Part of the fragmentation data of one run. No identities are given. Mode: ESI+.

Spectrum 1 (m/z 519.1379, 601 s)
> 50 %: 299.0601 | 15–50 %: 225.0399, 281.0498, 282.0526, 300.0666, 301.0583, 326.9693, 344.9781 | 4–15 %: 199.1535, 239.0995, 283.0266, 284.0277, 341.0172, 342.9919, 344.0090, 347.9683, 354.3123, 359.0282, 360.0316, 415.0339, 416.0450, 516.5065

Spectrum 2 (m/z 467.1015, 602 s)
> 50 %: 467.1008 | 15–50 %: 361.0217 | 4–15 %: 208.0343, 224.0584, 226.0438, 227.0391, 261.2225, 299.0538, 301.2696, 302.0558, 321.0495, 343.0212, 345.0067, 356.0677, 359.0380, 363.0227 | ≤ 4 %: 225.0382, 248.9342, 301.0528, 341.0133, 418.4467, 464.4894

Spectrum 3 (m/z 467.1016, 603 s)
> 50 %: 467.1006 | 4–15 %: 187.1151, 223.0848, 292.0638, 300.0758, 301.0584, 302.8921, 325.3501, 326.9858, 343.0176, 344.0140, 360.0296, 361.0235, 362.0232, 363.0233, 464.4773 | ≤ 4 %: 209.0279, 225.0701, 281.0486, 283.1395, 317.3145, 364.3636

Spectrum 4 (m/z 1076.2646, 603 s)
> 50 %: 355.0720, 489.0557 | 15–50 %: 239.0939, 285.0053, 298.0823, 299.0603, 341.0143, 356.0685, 357.0680, 359.0329, 371.1069, 415.0397, 418.9916, 429.0956, 475.0011, 490.0480, 491.0526, 563.0807, 638.0865, 903.7349, 904.7520, 905.7410

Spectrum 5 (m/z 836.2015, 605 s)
> 50 %: 281.0514, 299.0611, 355.0676, 415.0386, 475.0032 | 15–50 %: 223.0654, 225.0443, 285.0114, 286.0084, 356.0629, 357.0628, 359.0235, 400.9846, 418.9904, 429.0885, 445.1223, 476.0040, 477.0047, 493.0131, 563.0730, 565.0712, 808.0055

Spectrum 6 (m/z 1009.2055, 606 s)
> 50 %: 1007.2024, 1009.2119 | 15–50 %: 355.0739, 356.0680, 357.0722, 359.0478, 417.0275, 459.2580 | 4–15 %: 249.1131, 329.9714, 360.0321, 361.0239, 415.0376, 420.0352, 421.1780, 431.2177, 434.0666, 445.2441, 565.4182, 579.5480, 604.5505, 706.4996

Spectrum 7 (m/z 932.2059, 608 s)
> 50 %: 932.2059 | 15–50 %: 355.0700, 356.0708, 357.0675, 361.0272, 429.0894, 430.0861, 431.0898 | 4–15 %: 223.0664, 225.0477, 285.0110, 287.0068, 299.0628, 300.0655, 301.0612, 343.0129, 358.0663, 359.0294, 360.0246, 372.0978, 373.0783, 432.0916

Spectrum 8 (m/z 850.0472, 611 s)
> 50 %: 808.0032 | 15–50 %: 847.6355 | 4–15 %: 283.2641, 309.2787, 508.1551, 525.3618, 682.5921, 735.5325, 809.0263, 809.9933, 846.6381, 847.5490 | ≤ 4 %: 284.2787, 310.2747, 321.2679, 328.1935, 356.0805, 489.1817, 497.3324, 501.0697, 764.0046, 789.5646

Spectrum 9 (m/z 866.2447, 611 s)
> 50 %: 355.0706 | 15–50 %: 237.0778, 356.0680, 359.0253, 429.0873 | 4–15 %: 223.0561, 225.0448, 284.1554, 285.0054, 286.0668, 299.0624, 300.0595, 357.0687, 361.0202, 371.0907, 372.1040, 373.0797, 429.3488, 430.0961, 468.4140, 551.5023, 694.5775

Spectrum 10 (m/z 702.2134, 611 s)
> 50 %: 299.0569, 355.0714 | 15–50 %: 224.0607, 225.0446, 266.9903, 281.0504, 285.0152, 303.0226, 341.0195, 356.0750, 359.0283, 360.0314, 361.0303, 429.0999, 563.4996, 564.4927, 603.5336, 700.4462 | 4–15 %: 266.2680, 301.0535, 371.1063, 699.5718

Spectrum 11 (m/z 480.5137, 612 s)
> 50 %: 480.5105 | 15–50 %: 396.4221 | 4–15 %: 173.1280, 181.1211, 223.0621, 241.2317, 256.2682, 266.9995, 275.2123, 283.2922, 284.2972, 299.0607, 300.0622, 314.2563, 332.1896, 334.9749, 342.0174, 397.4245, 398.4337, 436.4958, 448.3036, 478.5029

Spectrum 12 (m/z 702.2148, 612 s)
> 50 %: 299.0585, 355.0709, 359.0248, 563.4973 | 15–50 %: 172.0768, 223.0634, 281.0481, 282.2716, 285.0115, 300.0653, 301.0568, 341.0179, 356.0900, 357.0664, 360.0299, 371.1039, 430.0917, 546.4057, 564.5011, 699.4517, 699.5612, 700.6360

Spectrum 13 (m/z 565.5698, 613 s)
> 50 %: 282.2798, 310.3098 | 15–50 %: 283.2808, 309.3253, 311.3062, 327.3295 | 4–15 %: 187.1477, 267.1208, 281.3017, 299.2988, 326.8162, 368.1169, 392.3260, 456.4069, 498.9017, 531.2398, 546.3698, 547.3868, 562.5187, 563.4893

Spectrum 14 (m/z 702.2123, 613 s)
> 50 %: 355.0700, 359.0298 | 15–50 %: 223.0675, 266.9964, 285.0059, 297.0795, 299.0551, 356.0661, 357.0709, 360.0123, 371.0897, 429.0862, 563.5148, 589.4993, 699.4602, 700.4496 | 4–15 %: 209.0083, 325.2858, 373.0804, 402.9852, 506.4354, 700.5622

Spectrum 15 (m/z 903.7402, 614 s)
> 50 %: 903.7448 | 15–50 %: 577.5124, 603.5036, 623.4960, 624.5150 | 4–15 %: 243.2122, 294.1875, 356.0625, 369.2650, 403.4679, 429.2858, 442.2234, 446.0539, 453.2308, 561.2698, 570.3314, 593.0463, 600.5236, 601.5051, 624.2696, 855.4586, 900.6353

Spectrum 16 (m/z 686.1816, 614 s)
> 50 %: 223.0623, 299.0613, 355.0696 | 15–50 %: 225.0456, 281.0520, 285.0104, 300.0625, 356.0716, 357.0673, 429.0866 | 4–15 %: 224.0697, 226.0481, 282.0488, 283.0340, 287.0058, 301.0646, 303.0169, 341.0160, 359.0260, 360.0337, 371.1023, 373.0800

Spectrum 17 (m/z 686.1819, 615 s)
> 50 %: 299.0626, 355.0701 | 15–50 %: 223.0623, 225.0431, 281.0501, 285.0084, 300.0626, 356.0710, 357.0676, 359.0303 | 4–15 %: 224.0641, 226.0431, 227.0175, 267.0008, 282.0496, 283.0340, 297.0811, 301.0585, 341.0172, 360.0281, 429.0906, 430.0940

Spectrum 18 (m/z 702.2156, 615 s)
> 50 %: 355.0667, 563.5031 | 15–50 %: 239.0945, 240.0954, 266.9983, 281.0511, 285.0094, 356.0717, 359.0222, 360.0221, 400.9870, 419.0002, 475.0145 | 4–15 %: 169.9882, 227.0427, 299.0616, 357.0750, 429.0832, 561.5676, 564.5065, 589.4910, 699.4479

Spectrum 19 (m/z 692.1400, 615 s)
> 50 %: 692.1368 | 15–50 %: 223.0629, 224.0624, 299.0663, 356.0718, 357.0721 | 4–15 %: 225.0626, 227.0184, 283.0458, 301.0566, 358.0693, 359.0635, 360.0298, 377.3196, 379.3051, 395.3231, 565.3440, 575.5010, 577.5174, 631.1762, 689.4988, 690.5546

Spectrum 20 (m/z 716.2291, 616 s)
> 50 %: 237.0796, 355.0698, 359.0285 | 15–50 %: 223.0625, 225.0432, 285.0091, 299.0621, 341.0181, 356.0722, 357.0675, 429.0869 | 4–15 %: 238.0803, 239.0900, 267.0001, 281.0533, 286.0090, 300.0637, 342.0178, 360.0333, 361.0252, 373.0858, 430.0897

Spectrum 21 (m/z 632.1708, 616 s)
> 50 %: 223.0651, 225.0427, 227.0419, 281.0491, 283.0464, 300.0640, 301.0548, 302.0573, 356.0644, 357.0651, 358.0608, 359.0564, 361.0280, 632.1703 | 15–50 %: 226.0606, 285.0031, 287.0080, 299.0679, 355.0679, 375.0956, 376.0840, 629.4595

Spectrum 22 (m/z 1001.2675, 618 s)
> 50 %: 355.0721 | 15–50 %: 299.0602, 356.0710, 357.0662, 359.0345, 371.0976, 429.0902, 430.0893 | 4–15 %: 223.0649, 224.0641, 281.0525, 285.0142, 297.0836, 298.0828, 300.0572, 342.0231, 358.0688, 362.0270, 372.1029, 373.0912, 431.0849, 445.1181

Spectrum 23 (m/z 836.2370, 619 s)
> 50 %: 355.0694 | 15–50 %: 299.0681, 356.0681, 357.0640, 359.0256, 429.0901 | 4–15 %: 209.0088, 227.0238, 239.1071, 283.0289, 297.0797, 303.0201, 344.9741, 360.0264, 362.0456, 373.0927, 415.0320, 461.9454, 475.0048, 475.9957, 833.5687, 834.6544

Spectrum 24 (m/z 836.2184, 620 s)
> 50 %: 355.0659, 418.9952 | 15–50 %: 209.0167, 224.0659, 239.1018, 285.0067, 299.0606, 300.0576, 341.0327, 356.0710, 359.0335, 415.0385, 429.0857, 446.1659, 475.0068, 476.0084, 476.9998, 489.0557, 490.0592, 549.0244, 808.0067, 834.6388

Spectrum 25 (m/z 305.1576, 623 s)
> 50 %: 305.1575 | 4–15 %: 178.8572, 179.9930, 203.1249, 220.8709, 234.8933, 258.8795, 259.9033

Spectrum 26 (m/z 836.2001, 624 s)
> 50 %: 299.0666, 355.0693, 418.9911, 475.0077, 489.0569, 563.0840 | 15–50 %: 223.0607, 225.0470, 239.0950, 285.0093, 300.0627, 356.0738, 360.0267, 400.9820, 415.0374, 419.9935, 420.9877, 475.9978, 476.9996, 493.0125, 549.0247, 565.0734

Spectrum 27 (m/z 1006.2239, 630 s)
> 50 %: 355.0723, 356.0720, 1006.2216 | 15–50 %: 223.0625, 299.0609, 300.0626, 301.0576, 343.0187, 357.0649, 358.0692, 359.0297, 360.0302, 361.0262, 371.1061, 416.0429, 429.0880, 430.0880, 431.0857, 432.0874 | 4–15 %: 372.1042, 431.2126, 445.1241

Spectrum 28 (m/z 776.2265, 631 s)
> 50 %: 355.0692 | 15–50 %: 223.0622, 225.0431, 299.0615, 356.0684, 359.0275, 371.1059, 429.0948, 774.4769 | 4–15 %: 239.1026, 266.9981, 273.1685, 357.0601, 400.9797, 430.0931, 431.0307, 491.4050, 589.5242, 597.4563, 693.9908, 773.6019, 773.7461

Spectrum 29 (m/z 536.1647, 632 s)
> 50 %: 299.0626 | 15–50 %: 239.0966, 281.0514, 282.0556, 282.2788, 300.0610, 301.0605, 326.9666, 344.9780, 359.0258, 415.0364 | 4–15 %: 221.0808, 223.0660, 225.0481, 283.0351, 285.0089, 341.0224, 345.9733, 346.9755, 360.0249, 416.0422, 417.0365

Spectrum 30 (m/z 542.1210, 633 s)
> 50 %: 542.1207 | 15–50 %: 301.0587 | 4–15 %: 283.0495, 284.0470, 285.0447, 299.0623, 300.0624, 302.0620, 303.0556, 347.9758 | ≤ 4 %: 226.0442, 241.0954, 242.0940, 282.0509, 286.0177, 343.0212, 344.9740, 346.9767, 348.9752, 361.0227, 362.0239, 418.0398

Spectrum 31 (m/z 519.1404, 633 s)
> 50 %: 299.0609 | 15–50 %: 281.0521, 300.0602, 301.0570, 344.9776 | 4–15 %: 225.0433, 239.0963, 265.0227, 282.0516, 283.0307, 285.0067, 326.9651, 327.9686, 345.9791, 346.9742, 359.0283, 415.0366 | ≤ 4 %: 226.0392, 227.0497, 266.9972, 324.9858, 328.9635

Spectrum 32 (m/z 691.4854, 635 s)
> 50 %: 453.2218, 565.3417, 691.4830 | 15–50 %: 377.3139, 439.2020, 440.2000, 566.3434, 575.4542, 579.3611 | 4–15 %: 258.0413, 266.2557, 283.2553, 316.2916, 319.2960, 327.0825, 328.0799, 395.3304, 424.1392, 454.2184, 567.3674, 575.5085, 577.5187

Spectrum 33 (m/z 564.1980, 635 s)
> 50 %: 282.2812, 310.3106 | 15–50 %: 191.1610, 217.1026, 299.3061, 311.3097, 327.3399, 328.3386, 416.1221, 417.0954, 424.1845, 505.8041, 561.3210, 561.5178, 562.3382 | 4–15 %: 182.1506, 207.0284, 283.2791, 398.3486, 520.5347, 546.4858, 560.0104

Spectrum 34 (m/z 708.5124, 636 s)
> 50 %: 565.3451, 691.4855 | 15–50 %: 439.2062, 453.2161, 566.3502, 579.3581, 692.4838, 693.4963 | 4–15 %: 251.0399, 255.1757, 271.2041, 279.1763, 327.0791, 359.0385, 377.3236, 454.2238, 455.2204, 563.3423, 567.3542, 580.3703, 607.3824, 706.0612

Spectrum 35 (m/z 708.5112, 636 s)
> 50 %: 565.3433, 691.4815, 692.4825 | 15–50 %: 453.2209, 566.3442, 579.3630 | 4–15 %: 227.0214, 233.2288, 327.0755, 360.3050, 377.3278, 439.2059, 454.2137, 495.2698, 567.3569, 580.3536, 666.9709, 689.4795, 693.4842, 705.4278, 705.5534, 705.6138

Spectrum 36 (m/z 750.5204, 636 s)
> 50 %: 691.4832 | 15–50 %: 565.3447, 692.4922 | 4–15 %: 210.0171, 257.2459, 274.2511, 295.1659, 296.1838, 306.2777, 364.0231, 381.2578, 409.2981, 416.3248, 439.2051, 453.2229, 563.5000, 566.3565, 572.5309, 577.5192, 579.3525, 693.4834, 711.9619

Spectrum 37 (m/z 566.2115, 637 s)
> 50 %: 237.0793, 310.3106 | 15–50 %: 225.0378, 238.0758, 282.2789, 309.3353, 327.3387, 431.3330 | 4–15 %: 207.0366, 235.2412, 251.0964, 265.1750, 281.1322, 283.2836, 296.1164, 337.2341, 361.9737, 470.2411, 482.2959, 508.5115, 563.4295, 563.4701

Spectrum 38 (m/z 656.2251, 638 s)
> 50 %: 237.0795 | 15–50 %: 238.0812 | 4–15 %: 223.0626, 239.0777, 311.0979 | ≤ 4 %: 299.0604, 312.0990

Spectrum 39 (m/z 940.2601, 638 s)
> 50 %: 237.0814, 355.0653, 371.1049, 429.0846 | 15–50 %: 219.1768, 267.0087, 280.2686, 299.0651, 300.0623, 313.0750, 357.0714, 372.1049, 374.0885, 430.0885, 431.0807, 445.1126, 447.1278, 503.0966, 549.4791, 577.1607, 798.4753, 825.7005

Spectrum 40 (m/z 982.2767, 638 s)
> 50 %: 299.0656, 300.0642, 355.0679 | 15–50 %: 207.0279, 221.0849, 225.0451, 239.0944, 281.0500, 296.1118, 301.0607, 308.2928, 359.0256, 361.0219, 415.0314, 429.0907, 430.0836, 431.0886, 503.1174, 506.1104 | 4–15 %: 237.2304, 431.1245, 577.4946

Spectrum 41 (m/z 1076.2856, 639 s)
> 50 %: 223.0618, 299.0621, 355.0674, 429.0908 | 15–50 %: 224.0676, 225.0670, 281.0514, 297.0853, 300.0682, 301.0605, 356.0708, 359.0317, 362.0311, 371.1009, 372.0953, 415.0349, 431.0798, 445.1260, 478.1949, 741.6536, 904.7206, 1074.7512

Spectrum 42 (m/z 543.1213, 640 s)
> 50 %: 541.1199 | 15–50 %: 543.1169 | 4–15 %: 253.2500, 285.0420, 286.0060, 299.0692, 301.0524, 302.0594, 304.0680, 347.9678, 398.3523, 419.3619, 442.3270, 445.2009, 541.3091, 541.3987 | ≤ 4 %: 303.0549, 362.0259, 429.3322, 489.2879

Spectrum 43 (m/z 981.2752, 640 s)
> 50 %: 239.0907, 300.0603, 355.0736, 359.0309, 429.0896 | 15–50 %: 221.0883, 281.0509, 283.0535, 295.1014, 299.0634, 314.2563, 319.0810, 341.0221, 356.0748, 400.9831, 415.0338, 418.9906, 476.0139, 535.4947, 977.1147, 978.0893, 979.1569

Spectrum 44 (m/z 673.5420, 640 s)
> 50 %: 673.5486 | 15–50 %: 227.1278, 240.0939, 304.1793, 467.4058, 505.3558, 513.0069, 559.4725, 561.4127, 575.5008, 577.3452, 593.3559 | 4–15 %: 281.1687, 321.2850, 407.3365, 500.2665, 504.3584, 560.4851, 562.4231, 588.2205, 637.4891, 646.9442

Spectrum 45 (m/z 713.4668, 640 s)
> 50 %: 713.4669 | 4–15 %: 693.4941 | ≤ 4 %: 223.0605, 237.0768, 269.2563, 341.0152, 342.2550, 355.0628, 359.0354, 360.0327, 439.2037, 454.2322, 487.3108, 538.4968, 548.3656, 552.5087, 564.3975, 566.3574, 567.3392, 575.5276, 596.6384, 711.4659

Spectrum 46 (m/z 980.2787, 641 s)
> 50 %: 299.0612, 359.0266, 429.0884 | 15–50 %: 221.0863, 225.0409, 227.0148, 239.0923, 240.0912, 281.0511, 341.0201, 355.0687, 356.0714, 357.0605, 360.0276, 362.0230, 415.0414, 416.0429, 430.0869, 503.1082, 551.4969, 575.5093, 978.1379

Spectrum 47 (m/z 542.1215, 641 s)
> 50 %: 302.0540, 542.1161 | 15–50 %: 233.0628, 242.0903, 268.9996, 282.0686, 283.0414, 284.0569, 285.0441, 299.0714, 300.0594, 301.0743, 302.0914, 303.0493, 329.9545, 344.9800, 345.0123, 348.9765, 356.0686, 362.0260, 513.4948, 540.5507

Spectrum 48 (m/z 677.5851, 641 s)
> 50 %: 675.5509 | 15–50 %: 196.1069, 351.2999, 352.2733, 361.3143, 369.3040, 377.3162, 395.3296, 397.3433, 413.3392, 495.2590, 576.5080, 674.4538, 674.5419 | 4–15 %: 312.3216, 332.3070, 339.0084, 353.2821, 387.3267, 389.0792, 563.4370, 675.4488

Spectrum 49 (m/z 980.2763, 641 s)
> 50 %: 281.0515, 299.0644, 355.0724, 359.0279, 415.0343, 430.0863 | 15–50 %: 221.0838, 225.0410, 226.0430, 239.0919, 295.1028, 300.0649, 308.2892, 313.1082, 326.9673, 341.0208, 356.0679, 356.0935, 401.2427, 429.0903, 431.0902, 503.1086

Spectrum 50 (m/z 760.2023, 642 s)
> 50 %: 299.0659, 355.0690 | 15–50 %: 195.0036, 223.0645, 225.0448, 281.0531, 285.0068, 300.0641, 356.0671, 357.0645, 359.0252, 360.0239, 429.0989, 431.0861, 703.4886 | 4–15 %: 228.0255, 271.0330, 323.0338, 371.0982, 371.1446, 373.0848, 575.1872

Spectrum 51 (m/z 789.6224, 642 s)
> 50 %: 789.6187 | 4–15 %: 246.1108, 258.2227, 293.0908, 309.2773, 310.2786, 458.3051, 473.2483, 480.9261, 550.0081, 563.2351, 619.3700, 637.3851, 649.3825, 652.1277, 657.4395, 658.4517, 683.0662, 692.5008, 732.3774, 787.6147, 787.6681

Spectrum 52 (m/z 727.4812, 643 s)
> 50 %: 727.4775 | 15–50 %: 235.1157, 725.4595 | 4–15 %: 180.0957, 185.0941, 208.1346, 225.2242, 267.9928, 299.0635, 338.0604, 362.3397, 388.2086, 409.3441, 427.2216, 454.2165, 454.2436, 549.4778, 579.3568, 580.3552, 581.3618, 589.5143, 706.4976

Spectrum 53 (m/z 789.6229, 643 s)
> 50 %: 789.6145 | 4–15 %: 184.0660, 184.9813, 273.9734, 309.2804, 310.2766, 315.1621, 354.0506, 357.0687, 423.3228, 453.2087, 493.3964, 587.5303, 601.6208, 727.4539, 729.4792, 742.5656, 773.7436, 785.7607, 786.6712, 787.5696, 787.6584

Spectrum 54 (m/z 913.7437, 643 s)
> 50 %: 355.0670 | 15–50 %: 223.0574, 281.0426, 285.0102, 299.0607, 300.0750, 356.0635, 373.0915, 415.0309, 429.0819, 534.9658, 596.9323, 601.5216, 608.9854, 609.9876, 697.0746, 713.4633, 741.6116, 783.6171, 784.6442, 896.7344, 913.7419

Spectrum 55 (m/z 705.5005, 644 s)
> 50 %: 355.0695, 356.0707, 357.0704, 565.3467, 691.4863, 692.4872, 703.5518 | 15–50 %: 267.0089, 281.0503, 285.0127, 299.0577, 300.0651, 301.0564, 341.0360, 359.0237, 373.0916, 439.2045, 453.2166, 454.2255, 550.4907, 579.3601, 703.4822

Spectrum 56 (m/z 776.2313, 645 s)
> 50 %: 355.0694, 475.0002 | 15–50 %: 207.0295, 225.0433, 239.0946, 240.0991, 266.9962, 281.0526, 299.0735, 356.0705, 357.0708, 359.0232, 371.1097, 373.0799, 415.0402, 417.0314, 421.0042, 429.0963, 460.9483, 479.9627, 549.0206, 772.7767

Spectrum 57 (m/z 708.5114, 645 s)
> 50 %: 579.3580, 691.4800, 692.4899, 706.1907 | 15–50 %: 453.2165, 565.3410, 566.3548, 693.4844, 705.1895 | 4–15 %: 301.0621, 327.0744, 357.0639, 358.0617, 378.3148, 440.2105, 454.2205, 455.2238, 563.3347, 580.3599, 581.3579, 705.3658, 705.5070

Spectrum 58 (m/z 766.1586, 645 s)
> 50 %: 357.0686, 766.1572 | 15–50 %: 223.0650, 299.0606, 301.0585, 355.0681, 356.0694, 358.0724, 705.1999, 705.4879, 708.1844 | 4–15 %: 224.0678, 225.0558, 226.0670, 285.0094, 300.0683, 453.2266, 579.3626, 704.4803, 706.1913, 706.5043, 707.1812

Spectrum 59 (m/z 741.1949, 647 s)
> 50 %: 299.0616, 359.0287 | 15–50 %: 239.0952, 281.0526, 301.0627, 344.9750, 355.0687, 415.0427 | 4–15 %: 221.0919, 225.0383, 226.0405, 241.0886, 286.0070, 300.0630, 341.0135, 342.0218, 356.0656, 360.0313, 361.0204, 362.0368, 416.0348, 570.3873

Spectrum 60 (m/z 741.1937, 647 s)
> 50 %: 299.0657, 344.9752 | 15–50 %: 225.0414, 239.0948, 240.0920, 281.0524, 300.0566, 301.0630, 341.0237, 355.0686, 356.0871, 359.0255, 360.0304, 361.0165, 400.9830, 417.0401 | 4–15 %: 282.0505, 342.9966, 346.9797, 415.0300, 475.0149, 737.4923

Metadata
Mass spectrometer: maXis
This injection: method: C18 reversed phase, ESI, maXis Q-TOF; run type: blank
Title: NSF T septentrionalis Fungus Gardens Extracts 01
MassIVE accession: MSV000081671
